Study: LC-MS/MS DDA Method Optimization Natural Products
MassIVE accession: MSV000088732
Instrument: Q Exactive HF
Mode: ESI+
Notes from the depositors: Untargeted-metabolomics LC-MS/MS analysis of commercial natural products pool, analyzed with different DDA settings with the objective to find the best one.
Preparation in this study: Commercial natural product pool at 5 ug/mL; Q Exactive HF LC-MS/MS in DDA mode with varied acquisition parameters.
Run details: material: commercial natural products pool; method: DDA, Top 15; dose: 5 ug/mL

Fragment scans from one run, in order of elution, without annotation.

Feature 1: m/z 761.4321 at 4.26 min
Large, >50%: 74.097	89.060
Medium, 15-50%: 133.086	591.354
Small, <15%: 67.058	74.931	177.112	303.310	303.341	432.095	445.837	596.253	636.416

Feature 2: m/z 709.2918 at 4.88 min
Large, >50%: 90.977	244.056
Medium, 15-50%: 212.029	332.147
Small, <15%: 62.982	303.323	350.155	354.129	400.139

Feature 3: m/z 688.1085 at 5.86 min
Large, >50%: 100.076
Medium, 15-50%: 185.060
Small, <15%: 101.914	154.062	199.039	211.852	229.049	237.056	248.936	255.065	268.003	269.010	283.059	289.085	291.065	298.083	303.328	307.098	319.096	342.987	365.108	382.107	411.016	482.035	617.095

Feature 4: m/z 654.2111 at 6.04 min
Large, >50%: 301.015	329.011
Medium, 15-50%: 248.094	302.024	426.063
Small, <15%: 70.066	181.133	211.145	220.099	221.954	273.971	286.999	291.170	292.866	319.026	346.041	398.069	429.028

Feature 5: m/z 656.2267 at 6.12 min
Large, >50%: 303.031	348.053
Medium, 15-50%: 207.068	287.983	291.170	305.011	385.037
Small, <15%: 70.066	83.050	152.071	181.133	191.073	206.060	207.091	209.128	211.144	221.107	222.115	223.087	224.095	259.989	270.981	271.989	277.016	301.013	302.037	331.026	341.048	357.042	428.080	656.228

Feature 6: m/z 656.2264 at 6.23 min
Large, >50%: 303.031
Medium, 15-50%: 207.068	291.170	301.015	305.011	348.054	348.180	385.036	428.080
Small, <15%: 83.049	181.134	207.092	209.128	221.107	222.115	224.095	249.100	250.111	254.736	277.015	302.034	303.329	341.047	357.043

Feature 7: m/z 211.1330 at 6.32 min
Large, >50%: 123.081	153.091	211.132
Medium, 15-50%: 71.050	86.097	111.044	125.096
Small, <15%: 50.010	69.070	70.066	95.086	98.061	107.086	127.076	135.117	141.091	151.112	165.128	193.122	193.158

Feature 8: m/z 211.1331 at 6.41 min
Large, >50%: 123.081	153.091	211.132
Medium, 15-50%: 111.045
Small, <15%: 70.066	71.050	86.097	95.086	107.086	125.059	125.096	127.076	151.112	165.128	193.122

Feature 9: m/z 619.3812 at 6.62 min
Large, >50%: 141.070
Medium, 15-50%: 292.206
Small, <15%: 93.071	170.097	221.133	292.241

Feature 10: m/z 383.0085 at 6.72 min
Large, >50%: 359.993
Medium, 15-50%: 341.982	355.961
Small, <15%: 285.992	313.988	360.042	364.999	383.009

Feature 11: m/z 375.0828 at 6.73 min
Large, >50%: 329.051	347.061	352.000
Medium, 15-50%: 303.317	352.066
Small, <15%: 168.066	264.861	311.038	347.106	350.998	369.995

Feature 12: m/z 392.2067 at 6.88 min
Large, >50%: 74.097
Medium, 15-50%: 181.050	319.118
Small, <15%: 57.071	69.034	165.055	251.091

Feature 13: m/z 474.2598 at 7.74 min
Large, >50%: 74.097
Medium, 15-50%: 218.004
Small, <15%: 57.042	57.071	303.321	382.803

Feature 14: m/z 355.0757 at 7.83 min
Large, >50%: 69.034	165.055	217.008	287.050
Medium, 15-50%: 218.830	355.073
Small, <15%: 73.047	179.116	295.052	303.331	332.889	340.039

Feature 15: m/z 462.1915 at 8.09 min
Large, >50%: 74.097	255.065	389.102
Medium, 15-50%: 107.049
Small, <15%: 57.071

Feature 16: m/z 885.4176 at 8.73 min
Large, >50%: 74.097
Medium, 15-50%: 105.034	122.060	303.340
Small, <15%: 126.958	238.103	242.941	278.950	286.107	303.300	395.050	412.942	435.105	440.322	614.500

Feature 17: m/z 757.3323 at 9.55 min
Large, >50%: 757.332
Small, <15%: 57.901	85.980	90.947	95.050	196.222	303.325	304.341	421.186	490.208	557.218	600.256	646.264	713.340	729.340

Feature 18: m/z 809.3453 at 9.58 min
Large, >50%: 741.358
Small, <15%: 174.050	294.143	363.164	405.211	427.193	474.208	496.218	513.248	541.241	584.284	630.289	763.344

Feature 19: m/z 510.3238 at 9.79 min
Large, >50%: 74.097
Small, <15%: 57.070	101.099	117.008	121.996	199.112	200.116	223.074	345.316

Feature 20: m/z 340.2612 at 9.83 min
Large, >50%: 74.097
Medium, 15-50%: 98.985
Small, <15%: 57.071	155.047

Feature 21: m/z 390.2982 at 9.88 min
Large, >50%: 390.299
Small, <15%: 63.934	74.097	139.861	360.415

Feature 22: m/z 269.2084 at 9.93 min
Large, >50%: 269.210
Medium, 15-50%: 71.086	223.205
Small, <15%: 57.071	67.055	81.070	86.025	93.070	95.086	141.128	166.091

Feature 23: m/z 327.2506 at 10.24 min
Large, >50%: 327.250
Medium, 15-50%: 95.016
Small, <15%: 50.946	77.006	89.061	90.977	95.086	106.863	221.145	303.335

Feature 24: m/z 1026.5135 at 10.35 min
Large, >50%: 397.235
Medium, 15-50%: 419.217	429.262	636.313
Small, <15%: 131.008	172.035	174.050	202.045	213.038	214.045	236.028	240.022	245.113	303.319	311.200	427.245	436.181	437.226	451.244	570.277	596.316	618.296

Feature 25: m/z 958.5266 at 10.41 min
Large, >50%: 174.050	213.037	214.045	397.235	429.261	636.312
Medium, 15-50%: 202.045	419.217	574.311	596.316	618.306
Small, <15%: 172.035	185.056	186.050	220.186	245.111	253.762	303.321	342.091	399.251	418.207	427.246	436.182	451.242	457.254	507.228	542.282	592.321	636.989

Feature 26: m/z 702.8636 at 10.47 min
Large, >50%: 90.977	158.964	226.951
Small, <15%: 74.097	89.060	89.107	303.304	303.338	362.926	475.260

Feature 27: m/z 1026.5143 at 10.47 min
Large, >50%: 397.234
Medium, 15-50%: 140.068	419.217	429.260	636.310
Small, <15%: 172.034	174.050	202.045	213.037	214.045	415.942	436.187	451.245	463.905

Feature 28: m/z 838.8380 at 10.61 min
Large, >50%: 226.951
Medium, 15-50%: 90.977	158.964	362.926
Small, <15%: 238.808	430.917	483.865

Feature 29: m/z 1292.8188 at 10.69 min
Large, >50%: 1224.831
Medium, 15-50%: 1112.742	1134.724
Small, <15%: 136.088	575.392	646.430	787.546	1084.747	1196.838	1206.822

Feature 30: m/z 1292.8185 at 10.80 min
Large, >50%: 1224.831
Medium, 15-50%: 1112.744	1134.724
Small, <15%: 136.088	1084.750	1196.835	1206.821

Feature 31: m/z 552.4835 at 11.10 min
Large, >50%: 74.097
Small, <15%: 57.071	99.031	103.937	239.889	246.168	303.323	343.935

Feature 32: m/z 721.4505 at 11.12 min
Large, >50%: 689.424
Small, <15%: 74.097	100.076	303.332	457.293	475.304	497.326	575.243	576.247	661.273	662.281	671.410	689.560

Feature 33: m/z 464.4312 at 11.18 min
Large, >50%: 74.097
Small, <15%: 57.071	216.821	216.847	303.330	311.208	453.217

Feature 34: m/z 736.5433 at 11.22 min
Large, >50%: 74.097
Medium, 15-50%: 218.798
Small, <15%: 57.071	169.803	209.134	331.070	382.383	551.331

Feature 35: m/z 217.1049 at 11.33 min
Large, >50%: 217.104
Small, <15%: 58.984	62.982	76.997	80.948	81.985	101.043	141.143

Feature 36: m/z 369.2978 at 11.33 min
Large, >50%: 369.299
Medium, 15-50%: 217.804
Small, <15%: 74.097	217.830	303.321

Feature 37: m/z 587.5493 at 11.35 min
Large, >50%: 587.548
Small, <15%: 59.902	64.978	95.087	111.081	138.055	164.130	203.195	217.821	217.847	222.184	231.935	581.424

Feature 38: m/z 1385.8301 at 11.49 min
Large, >50%: 693.417
Medium, 15-50%: 675.407
Small, <15%: 461.287	479.297	501.318	581.380	657.396

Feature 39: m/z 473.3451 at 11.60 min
Large, >50%: 473.346
Medium, 15-50%: 216.983
Small, <15%: 64.978	105.967	216.958	269.827	280.946	303.346	411.183

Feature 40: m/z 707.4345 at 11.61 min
Large, >50%: 707.430
Medium, 15-50%: 461.288	689.423
Small, <15%: 64.978	89.046	443.279	475.301	479.300	493.310	515.332	671.418	675.406
